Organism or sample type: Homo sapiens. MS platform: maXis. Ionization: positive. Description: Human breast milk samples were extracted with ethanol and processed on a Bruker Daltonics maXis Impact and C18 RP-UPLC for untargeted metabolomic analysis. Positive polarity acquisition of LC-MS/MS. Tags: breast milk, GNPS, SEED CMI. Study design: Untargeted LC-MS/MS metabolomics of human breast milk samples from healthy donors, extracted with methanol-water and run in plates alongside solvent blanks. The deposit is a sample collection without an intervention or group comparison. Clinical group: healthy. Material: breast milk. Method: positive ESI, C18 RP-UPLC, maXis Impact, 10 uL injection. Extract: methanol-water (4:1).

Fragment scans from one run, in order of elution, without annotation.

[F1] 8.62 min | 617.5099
81.0712 / 135; 107.0846 / 140; 184.0746 / 208; 186.0548 / 159; 300.1660 / 139; 381.2992 / 139; 477.9880 / 150; 540.0112 / 473; 558.0105 / 170; 617.5150 / 999

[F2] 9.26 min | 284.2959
84.0838 / 129; 133.9732 / 79; 210.8865 / 118; 214.9848 / 136; 215.8904 / 97; 228.8915 / 76; 246.9066 / 93; 251.9198 / 58; 266.2836 / 299; 284.2969 / 999

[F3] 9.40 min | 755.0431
117.0908 / 132; 149.1341 / 76; 184.0735 / 999; 233.1729 / 110; 447.2963 / 145; 505.3344 / 130; 617.5021 / 90; 621.4213 / 108; 679.4633 / 97; 737.5029 / 83

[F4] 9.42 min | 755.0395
115.0769 / 82; 175.1345 / 108; 184.0755 / 999; 361.2729 / 128; 387.2376 / 72; 389.2485 / 148; 447.2923 / 189; 505.3318 / 128; 563.3934 / 74; 680.4619 / 116

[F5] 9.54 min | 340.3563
88.0788 / 143; 93.0673 / 124; 97.1033 / 73; 185.2086 / 62; 219.8695 / 66; 239.1071 / 65; 271.3152 / 61; 295.1930 / 71; 338.3411 / 178; 340.3596 / 999

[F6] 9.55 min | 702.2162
184.0729 / 450; 223.0668 / 361; 225.0439 / 248; 285.0095 / 325; 299.0641 / 601; 355.0718 / 999; 356.0730 / 409; 357.0678 / 173; 359.0274 / 433; 373.0858 / 185

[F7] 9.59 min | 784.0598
184.0743 / 999; 389.2502 / 49

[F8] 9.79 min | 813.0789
117.0925 / 161; 175.1333 / 297; 184.0734 / 999; 233.1756 / 289; 389.2571 / 235; 447.2976 / 189; 503.3239 / 203; 563.3737 / 195; 621.4213 / 166; 737.5001 / 272

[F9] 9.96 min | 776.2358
167.0561 / 154; 223.0648 / 390; 225.0445 / 204; 285.0112 / 238; 299.0622 / 567; 355.0707 / 999; 356.0724 / 315; 359.0289 / 497; 371.1019 / 183; 429.0930 / 248

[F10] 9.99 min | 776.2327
223.0664 / 328; 224.0648 / 222; 225.0436 / 256; 299.0603 / 716; 355.0705 / 999; 356.0727 / 249; 359.0251 / 290; 360.0306 / 241; 371.1014 / 240; 429.0939 / 323

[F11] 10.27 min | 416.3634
122.0748 / 59; 123.0788 / 85; 150.0715 / 211; 151.0757 / 999; 152.0807 / 283; 177.0950 / 60; 178.0970 / 63; 191.1089 / 153; 205.1227 / 77; 416.3614 / 284

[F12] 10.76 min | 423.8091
115.0741 / 279; 133.0847 / 238; 181.0031 / 279; 191.0040 / 282; 200.2016 / 999; 200.2300 / 282; 228.2334 / 502; 229.1848 / 253; 243.0562 / 285; 279.1147 / 320

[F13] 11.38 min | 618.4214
133.0907 / 296; 181.0004 / 309; 285.2384 / 593; 393.9792 / 302; 396.0778 / 381; 415.9838 / 863; 475.9859 / 435; 538.0894 / 394; 540.0059 / 999; 558.0117 / 536

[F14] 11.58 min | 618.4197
87.0458 / 307; 135.0801 / 448; 174.1335 / 200; 265.9363 / 214; 329.9513 / 214; 341.0525 / 239; 393.9645 / 370; 393.9965 / 297; 478.0092 / 235; 540.0131 / 999

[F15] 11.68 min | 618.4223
121.0703 / 999; 208.0907 / 590; 209.9354 / 557; 254.9221 / 664; 317.2386 / 537; 540.9892 / 516; 542.8610 / 530; 558.0299 / 516
